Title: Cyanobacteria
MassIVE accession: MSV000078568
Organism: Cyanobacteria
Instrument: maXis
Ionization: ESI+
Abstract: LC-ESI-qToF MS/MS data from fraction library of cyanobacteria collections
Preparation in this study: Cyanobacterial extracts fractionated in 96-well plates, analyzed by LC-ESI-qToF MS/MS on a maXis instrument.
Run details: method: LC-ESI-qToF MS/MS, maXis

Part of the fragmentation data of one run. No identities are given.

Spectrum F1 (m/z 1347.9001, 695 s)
m/z: 201.124; Int: 2
m/z: 226.949; Int: 3
m/z: 362.924; Int: 3
m/z: 430.907; Int: 3
m/z: 515.135; Int: 2
m/z: 566.888; Int: 4
m/z: 634.863; Int: 3
m/z: 685.434; Int: 100
m/z: 685.576; Int: 3
m/z: 686.439; Int: 36
m/z: 687.438; Int: 13
m/z: 688.446; Int: 3
m/z: 702.866; Int: 3
m/z: 727.462; Int: 4
m/z: 799.416; Int: 2
m/z: 974.807; Int: 2
m/z: 1016.721; Int: 3
m/z: 1347.883; Int: 17

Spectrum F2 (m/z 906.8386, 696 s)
m/z: 158.960; Int: 14
m/z: 226.952; Int: 100
m/z: 243.943; Int: 14
m/z: 245.101; Int: 16
m/z: 362.725; Int: 10
m/z: 362.925; Int: 23
m/z: 430.914; Int: 20
m/z: 498.902; Int: 11
m/z: 566.892; Int: 12
m/z: 614.253; Int: 9
m/z: 632.248; Int: 12
m/z: 634.873; Int: 16
m/z: 636.861; Int: 9
m/z: 685.431; Int: 17
m/z: 686.434; Int: 10
m/z: 702.876; Int: 19
m/z: 770.848; Int: 18
m/z: 771.866; Int: 21

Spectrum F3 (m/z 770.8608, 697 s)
m/z: 101.113; Int: 8
m/z: 108.080; Int: 37
m/z: 158.963; Int: 18
m/z: 176.938; Int: 9
m/z: 226.951; Int: 100
m/z: 294.939; Int: 15
m/z: 362.922; Int: 34
m/z: 430.911; Int: 39
m/z: 438.280; Int: 11
m/z: 498.900; Int: 32
m/z: 566.886; Int: 14
m/z: 634.887; Int: 13
m/z: 642.600; Int: 8
m/z: 685.442; Int: 12
m/z: 702.858; Int: 9
m/z: 766.685; Int: 8
m/z: 768.625; Int: 9
m/z: 770.855; Int: 8

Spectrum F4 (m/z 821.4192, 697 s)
m/z: 157.096; Int: 6
m/z: 158.962; Int: 6
m/z: 161.108; Int: 11
m/z: 162.131; Int: 8
m/z: 200.951; Int: 6
m/z: 226.951; Int: 6
m/z: 277.169; Int: 6
m/z: 294.941; Int: 8
m/z: 430.926; Int: 10
m/z: 433.883; Int: 6
m/z: 619.829; Int: 6
m/z: 685.433; Int: 100
m/z: 686.437; Int: 34
m/z: 687.442; Int: 17
m/z: 703.862; Int: 6
m/z: 726.692; Int: 8
m/z: 818.566; Int: 6
m/z: 818.728; Int: 6

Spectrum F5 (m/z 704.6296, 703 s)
m/z: 158.963; Int: 26
m/z: 226.951; Int: 100
m/z: 227.955; Int: 13
m/z: 230.918; Int: 10
m/z: 294.937; Int: 11
m/z: 362.928; Int: 39
m/z: 430.913; Int: 48
m/z: 432.919; Int: 11
m/z: 495.263; Int: 26
m/z: 498.902; Int: 36
m/z: 549.060; Int: 12
m/z: 552.339; Int: 11
m/z: 566.892; Int: 20
m/z: 618.375; Int: 11
m/z: 655.654; Int: 13
m/z: 700.668; Int: 12
m/z: 701.403; Int: 50
m/z: 702.411; Int: 52

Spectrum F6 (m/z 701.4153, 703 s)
m/z: 158.964; Int: 36
m/z: 191.785; Int: 10
m/z: 194.105; Int: 9
m/z: 226.952; Int: 95
m/z: 230.933; Int: 9
m/z: 303.105; Int: 9
m/z: 333.180; Int: 9
m/z: 362.925; Int: 29
m/z: 430.916; Int: 100
m/z: 431.915; Int: 14
m/z: 465.225; Int: 9
m/z: 498.902; Int: 21
m/z: 566.890; Int: 28
m/z: 610.722; Int: 11
m/z: 614.727; Int: 9
m/z: 634.868; Int: 10
m/z: 698.210; Int: 9
m/z: 701.409; Int: 98

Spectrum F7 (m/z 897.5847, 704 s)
m/z: 226.949; Int: 30
m/z: 235.130; Int: 100
m/z: 237.109; Int: 15
m/z: 294.945; Int: 10
m/z: 353.187; Int: 11
m/z: 362.926; Int: 17
m/z: 470.248; Int: 13
m/z: 539.239; Int: 15
m/z: 540.239; Int: 14
m/z: 541.245; Int: 12
m/z: 542.227; Int: 15
m/z: 678.597; Int: 17
m/z: 679.595; Int: 11
m/z: 685.437; Int: 25
m/z: 686.443; Int: 30
m/z: 893.556; Int: 14
m/z: 893.852; Int: 10
m/z: 894.632; Int: 12

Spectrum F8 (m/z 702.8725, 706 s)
m/z: 155.068; Int: 13
m/z: 158.962; Int: 42
m/z: 207.952; Int: 7
m/z: 226.950; Int: 99
m/z: 294.933; Int: 7
m/z: 362.925; Int: 33
m/z: 366.895; Int: 7
m/z: 430.913; Int: 100
m/z: 431.911; Int: 12
m/z: 498.901; Int: 14
m/z: 566.884; Int: 20
m/z: 570.502; Int: 7
m/z: 634.567; Int: 10
m/z: 663.452; Int: 10
m/z: 685.424; Int: 9
m/z: 686.422; Int: 8
m/z: 699.606; Int: 7
m/z: 702.865; Int: 7

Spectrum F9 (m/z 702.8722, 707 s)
m/z: 90.972; Int: 8
m/z: 125.035; Int: 8
m/z: 153.163; Int: 7
m/z: 155.065; Int: 7
m/z: 158.964; Int: 25
m/z: 226.952; Int: 89
m/z: 259.081; Int: 7
m/z: 294.939; Int: 15
m/z: 362.925; Int: 30
m/z: 430.913; Int: 100
m/z: 430.974; Int: 7
m/z: 431.919; Int: 11
m/z: 498.899; Int: 14
m/z: 566.883; Int: 15
m/z: 634.866; Int: 9
m/z: 663.378; Int: 7
m/z: 699.609; Int: 10
m/z: 700.566; Int: 7

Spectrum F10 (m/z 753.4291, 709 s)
m/z: 226.953; Int: 9
m/z: 305.863; Int: 7
m/z: 368.369; Int: 7
m/z: 370.986; Int: 8
m/z: 371.151; Int: 8
m/z: 430.918; Int: 11
m/z: 685.438; Int: 89
m/z: 686.442; Int: 24
m/z: 687.440; Int: 10
m/z: 688.446; Int: 8
m/z: 709.381; Int: 77
m/z: 710.382; Int: 29
m/z: 711.379; Int: 100
m/z: 712.387; Int: 31
m/z: 713.386; Int: 14
m/z: 750.596; Int: 10
m/z: 750.651; Int: 8
m/z: 751.592; Int: 10

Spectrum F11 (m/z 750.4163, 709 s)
m/z: 226.950; Int: 9
m/z: 248.162; Int: 5
m/z: 272.981; Int: 5
m/z: 620.519; Int: 5
m/z: 678.602; Int: 10
m/z: 679.597; Int: 14
m/z: 680.578; Int: 6
m/z: 685.430; Int: 33
m/z: 686.436; Int: 12
m/z: 709.378; Int: 100
m/z: 710.385; Int: 45
m/z: 711.378; Int: 51
m/z: 712.383; Int: 30
m/z: 713.381; Int: 6
m/z: 747.584; Int: 7
m/z: 747.668; Int: 7
m/z: 748.700; Int: 7
m/z: 750.416; Int: 6

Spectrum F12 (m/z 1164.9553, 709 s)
m/z: 226.953; Int: 43
m/z: 242.923; Int: 9
m/z: 362.931; Int: 9
m/z: 363.920; Int: 12
m/z: 423.175; Int: 10
m/z: 430.915; Int: 19
m/z: 498.898; Int: 16
m/z: 508.563; Int: 15
m/z: 557.876; Int: 11
m/z: 684.295; Int: 11
m/z: 685.433; Int: 100
m/z: 686.438; Int: 43
m/z: 737.945; Int: 10
m/z: 771.516; Int: 9
m/z: 896.805; Int: 10
m/z: 1160.253; Int: 9
m/z: 1162.729; Int: 10
m/z: 1164.955; Int: 21

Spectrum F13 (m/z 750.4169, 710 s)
m/z: 226.946; Int: 7
m/z: 265.249; Int: 3
m/z: 362.933; Int: 3
m/z: 532.089; Int: 4
m/z: 656.320; Int: 4
m/z: 678.600; Int: 4
m/z: 685.428; Int: 22
m/z: 686.434; Int: 6
m/z: 693.335; Int: 6
m/z: 694.357; Int: 4
m/z: 695.342; Int: 10
m/z: 708.384; Int: 3
m/z: 709.379; Int: 100
m/z: 710.381; Int: 51
m/z: 711.376; Int: 51
m/z: 712.377; Int: 33
m/z: 713.390; Int: 5
m/z: 750.411; Int: 7

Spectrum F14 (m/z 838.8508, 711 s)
m/z: 158.962; Int: 8
m/z: 175.119; Int: 8
m/z: 226.950; Int: 100
m/z: 294.938; Int: 16
m/z: 362.922; Int: 38
m/z: 430.911; Int: 36
m/z: 498.898; Int: 26
m/z: 566.889; Int: 75
m/z: 567.887; Int: 13
m/z: 568.905; Int: 7
m/z: 573.153; Int: 7
m/z: 634.874; Int: 43
m/z: 702.861; Int: 60
m/z: 703.862; Int: 9
m/z: 704.620; Int: 11
m/z: 707.855; Int: 8
m/z: 768.647; Int: 7
m/z: 770.855; Int: 11

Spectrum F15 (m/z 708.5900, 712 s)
m/z: 146.120; Int: 14
m/z: 200.954; Int: 17
m/z: 226.951; Int: 39
m/z: 301.208; Int: 12
m/z: 433.916; Int: 13
m/z: 439.210; Int: 28
m/z: 495.264; Int: 30
m/z: 496.260; Int: 18
m/z: 566.738; Int: 12
m/z: 642.578; Int: 15
m/z: 663.293; Int: 12
m/z: 663.455; Int: 21
m/z: 688.732; Int: 13
m/z: 704.611; Int: 15
m/z: 705.473; Int: 17
m/z: 706.486; Int: 12
m/z: 706.617; Int: 26
m/z: 708.582; Int: 100

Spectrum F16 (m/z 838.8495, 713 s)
m/z: 158.961; Int: 15
m/z: 176.136; Int: 9
m/z: 226.950; Int: 100
m/z: 227.956; Int: 9
m/z: 294.939; Int: 13
m/z: 362.924; Int: 18
m/z: 363.932; Int: 9
m/z: 430.913; Int: 45
m/z: 431.915; Int: 9
m/z: 498.902; Int: 22
m/z: 566.888; Int: 47
m/z: 567.903; Int: 13
m/z: 634.876; Int: 26
m/z: 702.864; Int: 59
m/z: 703.870; Int: 14
m/z: 704.621; Int: 9
m/z: 770.848; Int: 13
m/z: 835.502; Int: 10

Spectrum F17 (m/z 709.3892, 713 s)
m/z: 135.051; Int: 9
m/z: 149.125; Int: 7
m/z: 216.928; Int: 9
m/z: 226.961; Int: 11
m/z: 383.134; Int: 8
m/z: 439.194; Int: 9
m/z: 440.203; Int: 11
m/z: 442.905; Int: 8
m/z: 495.264; Int: 23
m/z: 496.268; Int: 15
m/z: 538.841; Int: 9
m/z: 540.922; Int: 7
m/z: 551.340; Int: 13
m/z: 573.129; Int: 7
m/z: 664.460; Int: 9
m/z: 705.622; Int: 12
m/z: 706.807; Int: 8
m/z: 707.582; Int: 100

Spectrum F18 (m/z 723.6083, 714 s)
m/z: 226.953; Int: 4
m/z: 252.878; Int: 2
m/z: 362.928; Int: 2
m/z: 685.434; Int: 100
m/z: 686.437; Int: 46
m/z: 687.440; Int: 10
m/z: 703.430; Int: 2
m/z: 721.467; Int: 2

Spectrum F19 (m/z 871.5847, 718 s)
m/z: 226.950; Int: 35
m/z: 263.124; Int: 7
m/z: 361.165; Int: 7
m/z: 362.925; Int: 11
m/z: 400.227; Int: 8
m/z: 430.912; Int: 10
m/z: 533.254; Int: 69
m/z: 534.250; Int: 22
m/z: 551.267; Int: 9
m/z: 566.898; Int: 13
m/z: 592.265; Int: 41
m/z: 593.276; Int: 100
m/z: 594.272; Int: 70
m/z: 595.276; Int: 11
m/z: 596.266; Int: 7
m/z: 615.456; Int: 7
m/z: 838.883; Int: 7
m/z: 869.544; Int: 10

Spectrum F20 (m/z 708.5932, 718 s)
m/z: 135.005; Int: 34
m/z: 165.053; Int: 45
m/z: 226.952; Int: 73
m/z: 228.953; Int: 39
m/z: 289.093; Int: 37
m/z: 345.174; Int: 35
m/z: 362.928; Int: 53
m/z: 465.211; Int: 35
m/z: 495.257; Int: 100
m/z: 496.269; Int: 39
m/z: 554.941; Int: 37
m/z: 609.418; Int: 41
m/z: 642.578; Int: 63
m/z: 663.450; Int: 34
m/z: 664.456; Int: 54
m/z: 704.609; Int: 66
m/z: 705.473; Int: 70
m/z: 705.617; Int: 68

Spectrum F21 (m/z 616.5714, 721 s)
m/z: 109.098; Int: 5
m/z: 158.969; Int: 6
m/z: 176.099; Int: 6
m/z: 226.951; Int: 8
m/z: 362.911; Int: 5
m/z: 420.812; Int: 6
m/z: 456.032; Int: 5
m/z: 494.561; Int: 6
m/z: 549.110; Int: 5
m/z: 561.935; Int: 5
m/z: 569.448; Int: 5
m/z: 584.386; Int: 7
m/z: 593.006; Int: 5
m/z: 602.586; Int: 5
m/z: 610.932; Int: 6
m/z: 614.465; Int: 5
m/z: 614.584; Int: 9
m/z: 616.563; Int: 100

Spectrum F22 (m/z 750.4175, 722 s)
m/z: 693.351; Int: 2
m/z: 709.382; Int: 100
m/z: 710.383; Int: 48
m/z: 711.381; Int: 48
m/z: 712.381; Int: 18
m/z: 713.385; Int: 3

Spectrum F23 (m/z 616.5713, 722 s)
m/z: 191.195; Int: 9
m/z: 216.913; Int: 9
m/z: 226.953; Int: 12
m/z: 254.962; Int: 7
m/z: 263.101; Int: 7
m/z: 348.282; Int: 6
m/z: 378.894; Int: 8
m/z: 379.918; Int: 7
m/z: 412.059; Int: 6
m/z: 415.034; Int: 6
m/z: 435.888; Int: 7
m/z: 447.895; Int: 6
m/z: 566.928; Int: 8
m/z: 584.574; Int: 7
m/z: 613.414; Int: 6
m/z: 613.922; Int: 7
m/z: 614.874; Int: 7
m/z: 616.563; Int: 100

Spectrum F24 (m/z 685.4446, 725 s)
m/z: 226.953; Int: 40
m/z: 243.951; Int: 28
m/z: 265.249; Int: 28
m/z: 274.176; Int: 25
m/z: 279.261; Int: 29
m/z: 311.924; Int: 26
m/z: 353.932; Int: 30
m/z: 362.927; Int: 28
m/z: 381.137; Int: 27
m/z: 395.162; Int: 26
m/z: 439.244; Int: 33
m/z: 447.920; Int: 31
m/z: 558.769; Int: 31
m/z: 574.393; Int: 28
m/z: 616.561; Int: 100
m/z: 617.564; Int: 52
m/z: 621.458; Int: 30
m/z: 626.647; Int: 26

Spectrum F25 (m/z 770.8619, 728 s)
m/z: 158.966; Int: 30
m/z: 226.952; Int: 100
m/z: 227.955; Int: 7
m/z: 233.085; Int: 7
m/z: 263.128; Int: 17
m/z: 360.943; Int: 10
m/z: 362.924; Int: 23
m/z: 417.008; Int: 16
m/z: 430.910; Int: 38
m/z: 473.067; Int: 28
m/z: 498.896; Int: 15
m/z: 499.905; Int: 9
m/z: 521.374; Int: 8
m/z: 566.887; Int: 41
m/z: 573.253; Int: 7
m/z: 634.877; Int: 20
m/z: 768.637; Int: 8
m/z: 770.856; Int: 8

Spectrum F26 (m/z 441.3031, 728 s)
m/z: 158.958; Int: 33
m/z: 226.954; Int: 100
m/z: 229.803; Int: 37
m/z: 242.938; Int: 40
m/z: 303.836; Int: 34
m/z: 352.877; Int: 28
m/z: 371.164; Int: 25
m/z: 372.169; Int: 30
m/z: 435.713; Int: 32
m/z: 438.285; Int: 28
m/z: 438.451; Int: 30
m/z: 439.227; Int: 33
m/z: 439.331; Int: 30
m/z: 439.464; Int: 54

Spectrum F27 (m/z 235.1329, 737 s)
m/z: 122.060; Int: 7
m/z: 135.054; Int: 14
m/z: 151.865; Int: 7
m/z: 187.120; Int: 7
m/z: 212.898; Int: 9
m/z: 235.130; Int: 100

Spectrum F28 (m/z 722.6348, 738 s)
m/z: 158.966; Int: 5
m/z: 160.975; Int: 5
m/z: 226.952; Int: 29
m/z: 310.920; Int: 5
m/z: 336.925; Int: 5
m/z: 363.913; Int: 5
m/z: 371.251; Int: 5
m/z: 514.914; Int: 5
m/z: 583.782; Int: 5
m/z: 583.875; Int: 6
m/z: 584.782; Int: 5
m/z: 643.526; Int: 5
m/z: 650.461; Int: 5
m/z: 679.297; Int: 6
m/z: 685.436; Int: 100
m/z: 686.441; Int: 19
m/z: 718.824; Int: 6
m/z: 720.825; Int: 5

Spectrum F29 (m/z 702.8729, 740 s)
m/z: 107.964; Int: 8
m/z: 147.113; Int: 8
m/z: 158.964; Int: 79
m/z: 176.983; Int: 8
m/z: 226.952; Int: 100
m/z: 227.951; Int: 18
m/z: 294.940; Int: 13
m/z: 345.163; Int: 10
m/z: 362.925; Int: 37
m/z: 430.862; Int: 8
m/z: 430.912; Int: 96
m/z: 432.913; Int: 8
m/z: 494.551; Int: 8
m/z: 498.898; Int: 23
m/z: 558.327; Int: 9
m/z: 566.893; Int: 15
m/z: 634.876; Int: 10
m/z: 700.636; Int: 12

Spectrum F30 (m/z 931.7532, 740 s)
m/z: 158.963; Int: 15
m/z: 164.101; Int: 9
m/z: 226.949; Int: 11
m/z: 243.935; Int: 11
m/z: 258.937; Int: 9
m/z: 307.204; Int: 9
m/z: 315.927; Int: 10
m/z: 430.909; Int: 13
m/z: 458.978; Int: 9
m/z: 584.776; Int: 9
m/z: 593.319; Int: 9
m/z: 616.553; Int: 15
m/z: 657.438; Int: 10
m/z: 839.575; Int: 10
m/z: 840.735; Int: 9
m/z: 915.070; Int: 9
m/z: 929.753; Int: 10
m/z: 931.742; Int: 100

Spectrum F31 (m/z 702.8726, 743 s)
m/z: 158.963; Int: 18
m/z: 226.950; Int: 52
m/z: 227.961; Int: 4
m/z: 242.932; Int: 4
m/z: 294.939; Int: 7
m/z: 362.926; Int: 32
m/z: 363.925; Int: 5
m/z: 430.738; Int: 6
m/z: 430.915; Int: 100
m/z: 431.918; Int: 9
m/z: 432.917; Int: 5
m/z: 498.902; Int: 22
m/z: 566.890; Int: 30
m/z: 567.899; Int: 9
m/z: 634.873; Int: 6
m/z: 699.590; Int: 4
m/z: 700.588; Int: 6
m/z: 700.626; Int: 9

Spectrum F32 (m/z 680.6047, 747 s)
m/z: 158.972; Int: 31
m/z: 200.949; Int: 31
m/z: 226.949; Int: 73
m/z: 230.927; Int: 38
m/z: 263.133; Int: 30
m/z: 273.188; Int: 52
m/z: 341.205; Int: 33
m/z: 385.216; Int: 38
m/z: 421.232; Int: 32
m/z: 430.909; Int: 41
m/z: 446.881; Int: 33
m/z: 495.283; Int: 49
m/z: 520.574; Int: 31
m/z: 566.876; Int: 48
m/z: 616.569; Int: 100
m/z: 617.551; Int: 57
m/z: 657.836; Int: 34
m/z: 678.597; Int: 97

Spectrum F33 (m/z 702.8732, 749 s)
m/z: 90.973; Int: 9
m/z: 158.963; Int: 26
m/z: 159.971; Int: 7
m/z: 226.950; Int: 56
m/z: 294.940; Int: 7
m/z: 362.925; Int: 38
m/z: 363.925; Int: 8
m/z: 430.914; Int: 100
m/z: 431.226; Int: 6
m/z: 431.912; Int: 19
m/z: 498.896; Int: 22
m/z: 566.889; Int: 26
m/z: 567.899; Int: 8
m/z: 634.877; Int: 14
m/z: 699.572; Int: 14
m/z: 699.616; Int: 6
m/z: 700.572; Int: 7
m/z: 700.637; Int: 18

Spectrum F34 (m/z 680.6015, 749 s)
m/z: 158.963; Int: 20
m/z: 200.952; Int: 22
m/z: 226.947; Int: 43
m/z: 227.951; Int: 17
m/z: 264.126; Int: 17
m/z: 367.353; Int: 19
m/z: 448.780; Int: 23
m/z: 616.559; Int: 64
m/z: 621.446; Int: 17
m/z: 663.463; Int: 29
m/z: 664.459; Int: 29
m/z: 665.469; Int: 24
m/z: 668.626; Int: 18
m/z: 677.947; Int: 21
m/z: 678.443; Int: 49
m/z: 678.599; Int: 39
m/z: 678.682; Int: 18
m/z: 680.594; Int: 100

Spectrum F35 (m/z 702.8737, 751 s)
m/z: 90.975; Int: 5
m/z: 158.963; Int: 35
m/z: 199.994; Int: 5
m/z: 226.950; Int: 100
m/z: 227.948; Int: 13
m/z: 282.278; Int: 5
m/z: 284.904; Int: 5
m/z: 362.928; Int: 20
m/z: 430.913; Int: 61
m/z: 431.912; Int: 9
m/z: 432.918; Int: 6
m/z: 435.169; Int: 5
m/z: 498.901; Int: 31
m/z: 499.019; Int: 6
m/z: 566.891; Int: 8
m/z: 634.870; Int: 7
m/z: 699.580; Int: 13
m/z: 700.627; Int: 17
